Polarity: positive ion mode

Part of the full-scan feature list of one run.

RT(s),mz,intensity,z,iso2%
6,311.125,1.4e4,-,-
6,310.177,1.0e4,-,-
7,301.237,1.3e4,-,-
8,325.248,1.1e4,-,-
8,346.978,1.0e4,-,-
8,337.103,1.0e4,-,-
8,309.298,9.6e3,-,-
8,311.333,8.3e3,-,-
9,334.177,1.5e4,-,-
9,331.249,1.5e4,-,-
9,328.207,9.5e3,-,-
9,332.011,9.4e3,-,-
9,349.140,9.4e3,-,-
9,345.152,1.3e4,-,-
9,321.159,1.3e4,-,-
10,314.128,1.4e4,-,-
10,319.057,1.1e4,-,-
11,343.173,1.3e4,-,-
11,305.173,1.2e4,-,-
11,306.206,1.2e4,-,-
14,351.192,1.4e4,-,-
19,358.296,1.6e4,-,-
19,393.332,1.5e4,-,-
24,403.396,8.5e3,-,-
24,429.281,1.6e4,-,-
24,415.249,1.5e4,-,-
24,403.264,1.1e4,-,-
24,425.446,9.5e3,-,-
25,416.287,1.6e4,-,-
25,445.339,1.5e4,-,-
25,405.334,1.5e4,-,-
25,423.431,1.5e4,-,-
25,403.138,7.6e3,-,-
26,441.371,1.4e4,-,-
26,416.346,1.4e4,-,-
26,404.205,1.3e4,-,-
26,407.353,1.1e4,-,-
26,411.328,1.0e4,-,-
26,407.188,9.9e3,-,-
26,438.466,9.9e3,-,-
